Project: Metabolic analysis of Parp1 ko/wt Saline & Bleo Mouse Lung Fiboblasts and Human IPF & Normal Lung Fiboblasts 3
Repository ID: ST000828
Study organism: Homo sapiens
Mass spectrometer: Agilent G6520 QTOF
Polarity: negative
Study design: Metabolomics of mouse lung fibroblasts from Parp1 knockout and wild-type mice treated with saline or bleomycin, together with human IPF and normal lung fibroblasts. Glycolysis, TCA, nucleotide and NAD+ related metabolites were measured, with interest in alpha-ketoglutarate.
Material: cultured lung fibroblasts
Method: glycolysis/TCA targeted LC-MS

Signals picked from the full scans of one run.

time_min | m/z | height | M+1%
12.69 | 197.059 | 7.4e2 | -
12.71 | 410.983 | 8.5e2 | -
12.71 | 1010.022 | 8.5e2 | -
12.74 | 121.030 | 9.4e2 | -
12.74 | 280.894 | 7.6e2 | -
12.74 | 99.007 | 7.1e2 | -
12.74 | 693.971 | 7.0e2 | -
12.74 | 183.004 | 5.7e2 | -
12.76 | 130.086 | 1.0e3 | -
12.76 | 171.101 | 1.0e3 | -
12.76 | 286.913 | 8.9e2 | -
12.76 | 316.807 | 5.9e2 | -
12.77 | 143.104 | 9.4e2 | -
12.77 | 304.937 | 8.5e2 | -
12.77 | 255.103 | 6.9e2 | -
12.79 | 235.180 | 8.2e2 | -
12.79 | 255.107 | 5.6e2 | -
12.81 | 345.012 | 1.1e3 | -
12.82 | 306.028 | 5.6e2 | -
12.84 | 152.883 | 8.2e2 | -
12.84 | 444.978 | 6.0e2 | -
12.89 | 256.929 | 6.2e2 | -
12.89 | 250.833 | 6.0e2 | -
12.91 | 126.999 | 6.9e2 | -
12.96 | 171.133 | 8.7e2 | -
12.96 | 121.033 | 6.8e2 | -
12.97 | 299.004 | 8.7e2 | -
12.97 | 253.216 | 7.9e2 | -
12.99 | 200.888 | 6.9e2 | -
13.01 | 235.180 | 6.9e2 | -
13.02 | 227.199 | 9.8e2 | -
13.02 | 130.086 | 7.7e2 | -
13.02 | 254.959 | 7.0e2 | -
13.04 | 193.054 | 9.8e2 | -
13.04 | 238.885 | 6.9e2 | -
13.06 | 257.045 | 7.1e2 | -
13.09 | 263.010 | 7.6e2 | -
13.09 | 469.022 | 6.1e2 | -
13.11 | 983.997 | 1.3e3 | -
13.11 | 198.891 | 1.1e3 | -
13.11 | 246.897 | 7.0e2 | -
13.11 | 308.095 | 6.5e2 | -
13.12 | 959.972 | 1.0e3 | -
13.12 | 982.294 | 9.5e2 | -
13.14 | 286.912 | 1.1e3 | -
13.14 | 285.097 | 9.8e2 | -
13.15 | 132.919 | 6.8e2 | -
13.17 | 258.846 | 8.7e2 | -
13.17 | 116.072 | 6.6e2 | -
13.17 | 1063.016 | 6.0e2 | -
13.19 | 238.881 | 5.8e2 | -
13.20 | 281.248 | 9.3e2 | -
13.20 | 280.977 | 7.4e2 | -
13.20 | 328.979 | 7.0e2 | -
13.20 | 210.929 | 6.6e2 | -
13.22 | 127.003 | 6.5e2 | -
13.24 | 285.100 | 1.2e3 | -
13.25 | 232.999 | 6.0e2 | -
13.27 | 227.201 | 9.6e2 | -
13.27 | 882.029 | 6.0e2 | -
13.27 | 994.026 | 5.6e2 | -
13.30 | 176.045 | 1.1e3 | -
13.32 | 171.101 | 8.9e2 | -
13.32 | 709.942 | 6.7e2 | -
13.32 | 693.975 | 6.4e2 | -
13.34 | 1079.997 | 5.9e2 | -
13.35 | 274.126 | 1.1e3 | -
13.37 | 171.136 | 8.6e2 | -
13.37 | 856.985 | 6.3e2 | -
13.37 | 258.849 | 5.8e2 | -
13.39 | 1008.001 | 6.4e2 | -
13.39 | 280.893 | 5.9e2 | -
13.39 | 978.982 | 5.7e2 | -
13.40 | 256.850 | 7.4e2 | -
13.40 | 316.806 | 5.6e2 | -
13.44 | 193.051 | 1.0e3 | -
13.44 | 145.059 | 7.0e2 | -
13.44 | 94.979 | 6.5e2 | -
13.45 | 116.071 | 5.7e2 | -
13.47 | 959.977 | 9.1e2 | -
13.49 | 174.989 | 7.5e2 | -
13.50 | 249.030 | 1.6e3 | -
13.50 | 286.909 | 1.5e3 | -
13.50 | 581.956 | 8.9e2 | -
13.52 | 1042.040 | 1.6e3 | -
13.52 | 1031.013 | 1.4e3 | 36
13.52 | 1176.233 | 1.4e3 | -
13.52 | 984.007 | 1.4e3 | -
13.52 | 978.970 | 9.1e2 | -
13.52 | 345.011 | 8.2e2 | -
13.52 | 785.974 | 8.0e2 | -
13.52 | 882.021 | 8.0e2 | -
13.52 | 1063.023 | 7.6e2 | -
13.52 | 728.991 | 6.9e2 | -
13.52 | 709.940 | 6.0e2 | -
13.54 | 306.036 | 8.9e2 | -
13.55 | 171.132 | 9.7e2 | -
13.57 | 121.031 | 1.1e3 | -
13.57 | 234.922 | 7.3e2 | -
13.57 | 1080.012 | 6.6e2 | -
13.57 | 292.889 | 6.5e2 | -
13.59 | 194.904 | 7.0e2 | -
13.59 | 258.847 | 6.1e2 | -
13.60 | 203.056 | 9.6e2 | -
13.60 | 268.800 | 8.0e2 | -
13.60 | 136.933 | 6.1e2 | -
13.62 | 143.106 | 1.1e3 | -
13.62 | 325.019 | 7.9e2 | -
13.62 | 198.967 | 6.2e2 | -
13.64 | 983.995 | 1.5e3 | -
13.64 | 233.922 | 8.4e2 | -
13.65 | 261.060 | 1.1e3 | -
13.65 | 129.091 | 6.5e2 | -
13.65 | 208.071 | 5.7e2 | -
13.69 | 193.049 | 9.5e2 | -
13.70 | 173.103 | 1.1e3 | -
13.70 | 145.059 | 9.6e2 | -
13.70 | 227.101 | 8.1e2 | -
13.73 | 121.033 | 9.5e2 | -
13.73 | 283.068 | 9.1e2 | -
13.73 | 199.169 | 5.6e2 | -
13.77 | 208.068 | 6.5e2 | -
13.78 | 241.012 | 1.2e3 | -
13.80 | 284.265 | 1.1e3 | -
13.80 | 203.054 | 6.8e2 | -
13.82 | 298.997 | 8.6e2 | -
13.83 | 121.030 | 8.4e2 | -
13.85 | 325.015 | 6.1e2 | -
13.87 | 287.049 | 1.4e3 | -
13.87 | 288.908 | 1.2e3 | -
13.88 | 209.069 | 5.7e2 | -
13.92 | 136.891 | 1.5e3 | -
13.92 | 209.931 | 5.9e2 | -
13.93 | 983.278 | 6.4e2 | -
13.95 | 152.883 | 7.6e2 | -
13.95 | 150.885 | 7.3e2 | -
13.98 | 896.012 | 1.4e3 | -
13.98 | 693.968 | 6.0e2 | -
14.00 | 135.893 | 6.4e2 | -
14.02 | 193.052 | 1.0e3 | -
14.02 | 227.201 | 7.0e2 | -
14.02 | 669.456 | 6.2e2 | -
14.03 | 171.137 | 1.1e3 | -
14.03 | 227.100 | 7.1e2 | -
14.05 | 111.019 | 9.0e2 | -
14.05 | 145.060 | 7.8e2 | -
14.05 | 181.010 | 7.0e2 | -
14.07 | 253.216 | 6.1e2 | -
14.08 | 1007.988 | 8.0e2 | -
14.08 | 856.979 | 7.5e2 | -
14.08 | 130.085 | 6.4e2 | -
14.08 | 263.053 | 5.6e2 | -
14.10 | 274.054 | 6.4e2 | -
14.12 | 857.969 | 1.0e3 | -
14.15 | 194.908 | 1.0e3 | -
14.15 | 223.019 | 7.7e2 | -
14.15 | 248.045 | 6.4e2 | -
14.17 | 248.043 | 7.8e2 | -
14.17 | 121.033 | 7.7e2 | -
14.17 | 209.935 | 5.9e2 | -
14.18 | 487.289 | 5.9e2 | -
14.20 | 195.043 | 6.8e2 | -
14.22 | 173.102 | 6.6e2 | -
14.23 | 197.807 | 7.9e2 | -
14.23 | 310.902 | 6.2e2 | -
14.25 | 234.924 | 7.0e2 | -
14.30 | 274.051 | 1.1e3 | -
14.32 | 299.004 | 8.7e2 | -
14.32 | 195.809 | 7.7e2 | -
14.33 | 281.245 | 8.3e2 | -
14.33 | 234.919 | 7.0e2 | -
14.33 | 135.894 | 6.9e2 | -
14.33 | 345.091 | 6.4e2 | -
14.33 | 130.084 | 5.6e2 | -
14.35 | 325.018 | 9.7e2 | -
14.40 | 121.030 | 8.3e2 | -
14.41 | 115.003 | 1.2e3 | -
14.43 | 176.047 | 6.4e2 | -
14.45 | 133.033 | 1.5e3 | -
14.45 | 211.970 | 1.5e3 | -
14.45 | 191.986 | 1.2e3 | -
14.45 | 88.040 | 9.7e2 | -
14.45 | 470.251 | 7.8e2 | -
14.45 | 1007.996 | 6.3e2 | -
14.46 | 487.282 | 6.7e2 | -
14.46 | 174.953 | 6.6e2 | -
14.46 | 132.133 | 5.6e2 | -
14.50 | 299.002 | 6.7e2 | -
14.51 | 323.046 | 9.9e2 | -
14.51 | 345.022 | 7.2e2 | -
14.53 | 283.946 | 7.2e2 | -
14.55 | 130.089 | 5.9e2 | -
14.56 | 181.005 | 5.7e2 | -
14.60 | 227.983 | 1.4e3 | -
14.61 | 129.088 | 7.8e2 | -
14.61 | 199.168 | 5.8e2 | -
14.63 | 853.116 | 1.5e3 | -
14.65 | 116.072 | 5.7e2 | -
14.65 | 208.066 | 5.6e2 | -
14.66 | 250.031 | 8.6e2 | -
14.66 | 562.036 | 6.9e2 | -
14.70 | 528.078 | 1.0e3 | -
14.70 | 1176.233 | 8.5e2 | -
14.70 | 128.137 | 8.2e2 | -
14.70 | 331.052 | 7.1e2 | -
14.71 | 192.958 | 7.6e2 | -
14.71 | 174.991 | 6.5e2 | -
14.73 | 338.064 | 1.0e3 | -
14.76 | 857.973 | 1.3e3 | -
14.76 | 305.017 | 8.8e2 | -
14.76 | 939.996 | 7.4e2 | -
14.76 | 856.978 | 7.4e2 | -
14.76 | 1034.988 | 6.0e2 | -
14.78 | 169.031 | 1.0e3 | -
14.78 | 416.999 | 6.7e2 | -
14.80 | 205.009 | 8.1e2 | -
14.80 | 978.977 | 7.5e2 | -
14.81 | 780.026 | 1.6e3 | -
14.81 | 193.051 | 6.0e2 | -
14.83 | 176.044 | 7.6e2 | -
14.88 | 115.075 | 9.1e2 | -
14.90 | 174.956 | 7.0e2 | -
14.91 | 160.061 | 1.5e3 | -
14.91 | 243.041 | 6.0e2 | -
14.91 | 259.127 | 5.8e2 | -
14.91 | 316.069 | 5.6e2 | -
14.93 | 176.983 | 1.0e3 | -
14.93 | 152.935 | 5.9e2 | -
14.94 | 193.053 | 8.8e2 | -
14.96 | 288.905 | 1.0e3 | -
14.99 | 248.043 | 1.0e3 | -
14.99 | 285.101 | 9.2e2 | -
15.01 | 983.994 | 1.0e3 | -
15.01 | 171.137 | 9.8e2 | -
15.01 | 115.075 | 8.8e2 | -
15.03 | 116.072 | 5.7e2 | -
15.06 | 130.087 | 8.9e2 | -
15.06 | 234.920 | 7.9e2 | -
15.08 | 345.089 | 7.3e2 | -
15.08 | 263.051 | 7.0e2 | -
15.08 | 882.018 | 5.8e2 | -
15.09 | 220.031 | 1.2e3 | -
15.11 | 325.018 | 1.2e3 | -
15.11 | 195.810 | 9.9e2 | -
15.11 | 143.106 | 9.0e2 | -
15.11 | 92.928 | 8.3e2 | -
15.11 | 78.959 | 6.0e2 | -
15.11 | 94.925 | 5.7e2 | -
15.11 | 259.131 | 5.6e2 | -
15.14 | 281.247 | 8.1e2 | -
15.18 | 96.969 | 8.9e2 | -
15.18 | 142.018 | 7.3e2 | -
15.18 | 182.058 | 7.0e2 | -
15.18 | 173.959 | 7.0e2 | -
15.18 | 258.917 | 5.8e2 | -
15.19 | 174.953 | 7.6e2 | -
15.19 | 515.291 | 5.9e2 | -
15.21 | 220.034 | 7.3e2 | -
15.24 | 904.464 | 1.0e3 | -
15.24 | 162.837 | 5.7e2 | -
15.26 | 470.254 | 9.3e2 | -
15.26 | 285.098 | 9.2e2 | -
15.28 | 160.839 | 5.9e2 | -
15.29 | 208.070 | 8.3e2 | -
15.29 | 263.050 | 7.6e2 | -
15.31 | 513.296 | 6.3e2 | -
15.31 | 250.041 | 5.7e2 | -
15.34 | 487.283 | 1.2e3 | -
15.34 | 121.032 | 9.0e2 | -
15.34 | 904.969 | 7.7e2 | -
15.36 | 281.244 | 6.4e2 | -
15.38 | 263.055 | 7.1e2 | -
15.39 | 327.013 | 7.0e2 | -
15.39 | 234.924 | 6.8e2 | -
15.43 | 581.956 | 9.0e2 | -
15.43 | 472.248 | 6.0e2 | -
15.43 | 162.838 | 5.9e2 | -
15.43 | 195.034 | 5.6e2 | -
15.44 | 856.980 | 8.9e2 | -
15.44 | 939.999 | 6.6e2 | -
15.44 | 728.994 | 5.9e2 | -
15.44 | 160.841 | 5.8e2 | -
15.44 | 1010.012 | 5.7e2 | -
15.44 | 989.011 | 5.6e2 | -
15.48 | 233.926 | 7.0e2 | -
15.48 | 174.988 | 6.6e2 | -
15.51 | 195.808 | 9.6e2 | -
15.51 | 132.028 | 5.9e2 | -
15.52 | 174.955 | 8.2e2 | -
15.52 | 227.201 | 8.0e2 | -
15.52 | 199.167 | 7.3e2 | -
15.52 | 345.086 | 6.5e2 | -
15.52 | 1007.996 | 6.4e2 | -
15.52 | 311.168 | 6.3e2 | -
15.52 | 233.922 | 6.3e2 | -
15.52 | 364.888 | 6.2e2 | -
15.54 | 325.018 | 1.5e3 | -
15.54 | 299.005 | 7.9e2 | -
15.56 | 116.968 | 1.3e3 | -
15.56 | 967.999 | 1.2e3 | -
15.56 | 755.982 | 1.1e3 | -
15.56 | 143.107 | 8.0e2 | -
15.57 | 487.283 | 1.1e3 | -
15.57 | 250.978 | 7.4e2 | -
15.57 | 223.018 | 6.8e2 | -
15.57 | 285.096 | 6.4e2 | -
15.57 | 253.217 | 6.2e2 | -
15.62 | 174.952 | 8.9e2 | -
15.64 | 274.051 | 1.3e3 | -
15.64 | 199.804 | 5.8e2 | -
15.67 | 233.924 | 7.6e2 | -
15.67 | 299.007 | 6.5e2 | -
15.69 | 241.214 | 1.2e3 | -
15.69 | 445.049 | 1.2e3 | -
15.69 | 197.807 | 1.0e3 | -
15.69 | 263.050 | 7.5e2 | -
15.71 | 303.011 | 1.0e3 | -
15.71 | 281.031 | 9.0e2 | -
15.72 | 343.094 | 9.9e2 | -
15.72 | 271.154 | 5.6e2 | -
15.74 | 199.965 | 1.1e3 | -
15.74 | 343.090 | 1.0e3 | -
15.74 | 310.101 | 8.5e2 | -
15.77 | 325.019 | 1.1e3 | 31
15.77 | 311.164 | 6.7e2 | -
15.79 | 241.060 | 5.6e2 | -
15.81 | 260.090 | 1.0e3 | -
15.81 | 121.034 | 5.9e2 | -
15.82 | 154.027 | 1.1e3 | -
15.84 | 258.922 | 8.5e2 | -
15.84 | 176.044 | 7.4e2 | -
15.84 | 339.028 | 6.7e2 | -
15.84 | 342.065 | 5.5e2 | -
15.86 | 274.050 | 1.2e3 | -
15.86 | 996.287 | 8.8e2 | -
15.87 | 959.985 | 1.6e3 | -
15.87 | 326.095 | 1.4e3 | -
15.87 | 325.017 | 1.2e3 | -
15.87 | 209.932 | 7.8e2 | -
15.87 | 199.169 | 6.9e2 | -
15.87 | 489.283 | 6.0e2 | -
15.89 | 345.089 | 9.7e2 | -
15.89 | 290.097 | 7.5e2 | -
15.92 | 470.259 | 9.2e2 | -
15.92 | 193.049 | 7.1e2 | -
15.92 | 958.502 | 6.7e2 | -
15.94 | 130.085 | 7.3e2 | -
15.94 | 292.888 | 6.6e2 | -
15.94 | 326.091 | 6.4e2 | -
15.94 | 364.890 | 5.9e2 | -
15.94 | 1010.024 | 5.8e2 | -
15.96 | 174.988 | 7.3e2 | -
15.97 | 1005.970 | 9.1e2 | -
15.97 | 136.933 | 8.6e2 | -
15.97 | 312.907 | 5.8e2 | -
15.99 | 173.957 | 6.1e2 | -
16.01 | 248.044 | 1.1e3 | -
16.01 | 258.039 | 7.6e2 | -
16.01 | 142.020 | 6.9e2 | -
16.01 | 129.090 | 5.7e2 | -
16.02 | 136.889 | 1.3e3 | -
16.02 | 958.508 | 6.6e2 | -
16.04 | 272.058 | 6.5e2 | -
16.06 | 258.918 | 9.6e2 | -
16.06 | 1063.025 | 6.3e2 | -
16.06 | 235.181 | 6.1e2 | -
16.06 | 152.938 | 6.1e2 | -
16.07 | 984.002 | 1.3e3 | -
16.07 | 233.922 | 9.0e2 | -
16.07 | 330.917 | 6.8e2 | -
16.07 | 882.022 | 6.5e2 | -
16.09 | 136.892 | 1.2e3 | -
16.09 | 470.253 | 8.3e2 | -
16.09 | 132.866 | 5.9e2 | -
16.09 | 909.054 | 5.5e2 | -
16.10 | 241.217 | 1.1e3 | -
16.12 | 250.979 | 8.4e2 | -
16.12 | 135.894 | 5.7e2 | -
16.14 | 487.285 | 1.2e3 | -
16.14 | 192.957 | 8.2e2 | -
16.14 | 489.283 | 6.0e2 | -
16.15 | 171.135 | 1.0e3 | -
16.15 | 281.248 | 7.3e2 | -
16.15 | 195.032 | 7.0e2 | -
16.17 | 339.031 | 7.3e2 | -
16.17 | 489.276 | 6.8e2 | -
16.19 | 223.022 | 7.5e2 | -
16.19 | 115.077 | 7.4e2 | -
16.19 | 978.976 | 5.7e2 | -
16.20 | 115.074 | 1.0e3 | -
16.20 | 234.923 | 9.6e2 | -
16.20 | 174.954 | 9.6e2 | -
16.20 | 444.243 | 5.6e2 | -
16.22 | 288.908 | 1.5e3 | -
16.24 | 250.981 | 6.4e2 | -
16.25 | 194.904 | 1.5e3 | -
16.25 | 755.985 | 8.5e2 | -
16.25 | 709.939 | 5.7e2 | -
16.27 | 345.083 | 7.8e2 | -
16.27 | 1008.004 | 6.3e2 | -
